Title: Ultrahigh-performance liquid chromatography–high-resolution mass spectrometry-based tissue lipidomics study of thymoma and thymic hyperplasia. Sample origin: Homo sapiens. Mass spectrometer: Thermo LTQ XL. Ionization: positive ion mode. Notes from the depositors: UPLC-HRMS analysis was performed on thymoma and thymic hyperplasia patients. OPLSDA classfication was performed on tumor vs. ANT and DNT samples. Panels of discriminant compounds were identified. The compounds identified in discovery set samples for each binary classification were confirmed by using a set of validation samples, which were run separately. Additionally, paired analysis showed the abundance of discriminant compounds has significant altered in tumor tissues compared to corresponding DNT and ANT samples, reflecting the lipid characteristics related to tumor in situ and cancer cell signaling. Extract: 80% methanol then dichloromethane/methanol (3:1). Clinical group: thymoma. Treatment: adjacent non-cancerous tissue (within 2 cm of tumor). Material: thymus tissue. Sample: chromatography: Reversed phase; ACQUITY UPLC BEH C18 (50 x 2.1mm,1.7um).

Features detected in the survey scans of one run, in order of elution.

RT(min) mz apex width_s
14.37 877.730 3.9e3 15
14.37 965.890 3.6e3 14
14.37 628.593 3.5e3 9
14.37 907.719 3.5e3 8
14.39 647.457 5.9e4 8
14.39 691.669 4.9e4 8
14.39 857.629 4.1e4 9
14.39 799.645 8.8e3 8
14.39 862.708 4.1e3 18
14.39 866.659 3.9e3 6
14.39 924.285 3.6e3 13
14.40 787.718 1.6e4 5
14.40 925.614 7.3e3 8
14.40 675.637 6.3e3 7
14.40 991.608 6.1e3 9
14.40 788.621 5.9e3 8
14.40 788.733 5.6e3 11
14.40 787.782 5.5e3 7
14.40 794.692 5.0e3 7
14.40 628.600 4.7e3 9
14.40 875.714 3.7e3 20
14.40 197.170 3.6e3 10
14.40 781.636 3.5e3 12
14.42 787.772 5.7e3 9
14.42 580.600 4.1e3 5
14.44 665.653 3.8e4 7
14.44 682.596 1.0e4 11
14.44 654.564 8.2e3 13
14.44 545.459 6.2e3 33
14.44 151.061 6.1e3 25
14.44 658.621 5.8e3 46
14.44 998.798 5.7e3 60
14.44 602.582 5.2e3 11
14.44 801.662 4.7e3 5
14.44 754.653 4.6e3 68
14.44 618.176 4.4e3 11
14.44 429.290 4.2e3 11
14.44 808.663 3.8e3 21
14.45 936.744 8.2e3 6
14.45 494.563 8.1e3 39
14.45 517.427 5.0e3 42
14.45 918.735 4.0e3 69
14.47 924.741 3.5e4 6
14.47 896.710 1.8e4 7
14.47 868.675 7.0e3 9
14.47 470.418 5.5e3 45
14.47 944.754 4.9e3 12
14.47 780.632 4.5e3 52
14.47 988.777 4.4e3 32
14.47 614.596 4.0e3 32
14.49 780.668 1.5e4 10
14.49 523.598 7.3e3 26
14.49 632.606 5.8e3 35
14.49 900.725 4.6e3 11
14.49 128.070 4.3e3 32
14.49 651.636 4.2e3 12
14.49 158.081 3.4e3 22
14.49 771.635 3.3e3 8
14.50 936.783 7.7e3 17
14.50 752.637 7.7e3 11
14.50 504.511 7.6e3 8
14.50 686.553 3.9e3 35
14.50 158.117 3.8e3 42
14.50 626.570 3.4e3 17
14.52 698.253 3.6e4 13
14.52 544.455 1.9e4 46
14.52 973.786 6.4e3 44
14.52 965.761 5.2e3 7
14.52 962.762 4.7e3 31
14.52 674.641 3.9e3 9
14.52 194.117 3.8e3 34
14.54 956.788 2.5e4 10
14.54 964.814 1.3e4 16
14.54 781.672 8.2e3 10
14.54 778.652 8.0e3 11
14.54 790.556 4.6e3 44
14.55 810.679 3.9e4 7
14.55 800.614 3.3e4 6
14.55 928.757 1.8e4 13
14.55 806.684 1.3e4 12
14.55 954.772 1.3e4 22
14.55 902.694 3.9e3 7
14.57 680.580 3.1e4 6
14.57 972.782 1.1e4 41
14.57 102.129 5.4e3 15
14.57 669.535 4.2e3 6
14.57 307.054 3.4e3 41
14.59 774.599 4.6e4 8
14.59 572.486 1.4e4 31
14.59 760.642 5.8e3 8
14.59 937.786 5.3e3 13
14.59 996.787 3.5e3 11
14.59 927.744 3.5e3 25
14.59 967.797 3.4e3 14
14.59 634.622 3.3e3 21
14.61 990.830 4.4e4 11
14.61 924.783 3.5e4 12
14.61 734.627 2.9e4 6
14.61 962.798 2.7e4 13
14.61 706.595 1.4e4 7
